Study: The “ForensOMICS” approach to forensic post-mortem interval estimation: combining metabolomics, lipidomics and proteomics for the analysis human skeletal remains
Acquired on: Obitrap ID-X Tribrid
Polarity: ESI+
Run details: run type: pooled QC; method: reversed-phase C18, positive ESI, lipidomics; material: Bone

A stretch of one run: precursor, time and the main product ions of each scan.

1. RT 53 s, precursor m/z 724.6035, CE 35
strong (>30%): 86.0926 89.0599 114.1556 298.0696 480.8869 508.6817 644.9138 686.5379

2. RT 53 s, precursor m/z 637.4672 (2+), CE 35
strong (>30%): 147.3509 147.3614 173.4583
medium (5-30%): 132.4415 133.0857 142.0762 147.0042 147.3327 147.3423 147.3702 147.3809 152.3131 160.2199 183.9546 192.6315 256.9061 347.6531 427.6523 447.5639 447.7155 533.7720 943.8677

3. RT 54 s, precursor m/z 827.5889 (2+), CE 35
strong (>30%): 173.4579
medium (5-30%): 155.4992 172.4735 173.4675 264.4152 296.0783 674.8899

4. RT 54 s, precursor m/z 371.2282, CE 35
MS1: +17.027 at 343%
strong (>30%): 65.9965 89.0598 101.0593 111.0435 120.1573 129.0543 147.0647 164.9204 170.9266 348.9829

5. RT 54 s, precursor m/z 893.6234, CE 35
strong (>30%): 115.9125 191.9691 233.8898 244.3046 259.9298 319.3776 495.5694 500.2540 881.3563

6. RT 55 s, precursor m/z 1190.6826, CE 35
strong (>30%): 121.9862 150.9743 188.8944 191.8691 216.9358 341.3046 525.4617 592.0363 660.6707 907.1663

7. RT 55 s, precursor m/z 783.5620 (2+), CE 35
strong (>30%): 173.4634
medium (5-30%): 133.0856 168.2742 210.0151 327.4117 1522.0504

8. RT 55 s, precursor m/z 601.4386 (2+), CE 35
strong (>30%): 173.4593
medium (5-30%): 122.0735 133.0854 137.3321 139.2233 145.1886 145.6543 173.1655 177.1116 194.3163 195.4406 235.2197 257.8980 263.2049 278.0616 296.1849 304.7382 416.2576 766.3281 845.0722 1026.1814 1180.1484

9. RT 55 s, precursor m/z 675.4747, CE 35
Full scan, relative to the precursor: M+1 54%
strong (>30%): 89.0593 205.9985 365.9052 524.3026

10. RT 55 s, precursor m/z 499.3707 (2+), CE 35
strong (>30%): 147.3530 147.3638 173.4635
medium (5-30%): 99.6052 101.6366 105.0697 115.6510 126.7781 133.0857 135.3967 147.3444 147.3730 147.3824 160.5367 173.7894 343.8573 384.2348 426.2786 622.4411

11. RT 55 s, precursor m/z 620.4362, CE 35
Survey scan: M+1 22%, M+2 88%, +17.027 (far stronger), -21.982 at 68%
strong (>30%): 620.4405
medium (5-30%): 85.1084 89.0593 113.1072 127.0078 133.0854 163.9424 164.9200 233.1897 273.7903 277.2148 384.9390 435.9310 474.0859 603.4089

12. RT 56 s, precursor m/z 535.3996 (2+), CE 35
strong (>30%): 173.4548 173.4640
medium (5-30%): 104.3800 123.3526 130.2206 133.0855 143.0365 147.2410 177.1119 183.5894 185.8089 238.0022 238.9034 527.2307 537.3422 617.0406 661.6104 736.8117 811.4229 1011.3440 1035.9113
